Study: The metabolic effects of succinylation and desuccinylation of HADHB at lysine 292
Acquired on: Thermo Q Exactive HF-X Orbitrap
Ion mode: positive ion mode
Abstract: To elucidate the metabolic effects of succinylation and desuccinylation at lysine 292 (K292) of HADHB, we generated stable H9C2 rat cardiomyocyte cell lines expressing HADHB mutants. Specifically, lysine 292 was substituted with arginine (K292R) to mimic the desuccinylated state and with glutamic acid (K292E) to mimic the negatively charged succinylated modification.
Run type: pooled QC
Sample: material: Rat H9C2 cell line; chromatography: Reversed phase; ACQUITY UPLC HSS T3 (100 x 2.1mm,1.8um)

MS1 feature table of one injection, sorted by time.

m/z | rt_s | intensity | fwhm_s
401.263 | 445 | 5.6e6 | 4
452.397 | 445 | 4.7e6 | 4
496.421 | 445 | 4.7e6 | 5
438.378 | 445 | 2.1e6 | 6
482.403 | 445 | 2.0e6 | 7
357.239 | 445 | 9.9e5 | 4
408.368 | 446 | 3.0e6 | 5
394.353 | 446 | 1.3e6 | 7
503.353 | 447 | 1.5e6 | 4
431.393 | 447 | 8.1e5 | 13
459.326 | 447 | 2.7e6 | 5
475.306 | 447 | 8.6e5 | 4
112.896 | 447 | 8.1e5 | 11
524.369 | 448 | 1.1e6 | 15
766.576 | 448 | 8.7e5 | 20
707.541 | 448 | 7.2e5 | 6
718.573 | 449 | 8.6e5 | 6
922.665 | 450 | 8.9e5 | 5
835.616 | 451 | 2.0e6 | 4
878.635 | 451 | 1.9e6 | 6
855.544 | 451 | 9.7e5 | 4
790.588 | 452 | 8.7e6 | 4
795.538 | 452 | 2.0e6 | 4
811.517 | 452 | 1.7e6 | 4
839.572 | 452 | 1.0e6 | 4
751.517 | 453 | 3.8e6 | 5
83.061 | 453 | 3.8e6 | 3
767.494 | 453 | 2.7e6 | 4
748.580 | 453 | 1.7e6 | 4
707.491 | 453 | 5.6e6 | 5
679.440 | 453 | 4.4e6 | 5
723.467 | 453 | 3.8e6 | 4
663.462 | 454 | 8.2e6 | 5
642.518 | 454 | 1.3e6 | 5
686.540 | 454 | 7.2e5 | 5
591.386 | 455 | 7.5e6 | 6
635.416 | 455 | 4.9e6 | 5
598.490 | 455 | 2.0e6 | 5
509.402 | 456 | 1.0e6 | 5
547.359 | 457 | 7.0e6 | 5
554.461 | 457 | 2.6e6 | 5
734.561 | 457 | 2.1e6 | 5
540.449 | 457 | 1.4e6 | 8
584.476 | 457 | 1.0e6 | 8
718.573 | 457 | 7.0e5 | 5
503.335 | 459 | 2.2e6 | 5
605.425 | 459 | 1.6e6 | 5
510.436 | 459 | 1.6e6 | 5
465.379 | 459 | 1.2e6 | 6
473.343 | 460 | 9.0e6 | 5
517.369 | 460 | 6.7e6 | 5
83.061 | 460 | 4.8e6 | 3
140.082 | 460 | 4.3e6 | 3
113.071 | 460 | 3.9e6 | 3
561.398 | 460 | 3.9e6 | 5
496.419 | 460 | 1.8e6 | 7
577.375 | 460 | 1.7e6 | 5
163.097 | 460 | 1.2e6 | 3
88.076 | 460 | 8.6e5 | 3
150.103 | 460 | 7.7e5 | 3
114.066 | 460 | 7.7e5 | 3
112.051 | 460 | 7.7e5 | 3
95.061 | 460 | 7.1e5 | 3
429.318 | 460 | 7.6e6 | 6
443.336 | 460 | 4.5e6 | 5
385.294 | 460 | 3.6e6 | 5
363.309 | 460 | 3.5e6 | 5
489.318 | 460 | 2.2e6 | 6
452.396 | 460 | 2.1e6 | 5
408.368 | 460 | 1.7e6 | 5
381.342 | 460 | 1.3e6 | 5
394.352 | 460 | 1.1e6 | 11
424.362 | 461 | 9.9e6 | 5
438.378 | 461 | 5.7e6 | 5
407.338 | 461 | 2.5e6 | 5
734.571 | 461 | 2.2e6 | 36
445.288 | 461 | 1.5e6 | 5
333.299 | 461 | 1.1e6 | 5
421.351 | 461 | 9.4e5 | 5
466.411 | 461 | 7.2e5 | 6
445.407 | 462 | 3.0e6 | 18
355.282 | 462 | 1.3e6 | 5
350.327 | 462 | 8.5e5 | 5
401.287 | 463 | 1.0e6 | 14
718.583 | 463 | 7.0e5 | 4
703.574 | 464 | 3.2e6 | 39
936.677 | 464 | 1.1e6 | 4
892.654 | 465 | 2.1e6 | 5
853.587 | 466 | 1.4e6 | 5
869.563 | 466 | 1.1e6 | 5
897.613 | 466 | 7.1e5 | 5
848.629 | 466 | 4.1e6 | 5
804.602 | 467 | 6.8e6 | 5
809.557 | 467 | 2.3e6 | 3
825.531 | 467 | 1.7e6 | 5
810.589 | 467 | 8.6e5 | 4
765.535 | 468 | 3.9e6 | 5
781.500 | 468 | 2.3e6 | 5
759.577 | 468 | 8.8e5 | 5
124.087 | 469 | 9.9e6 | 3
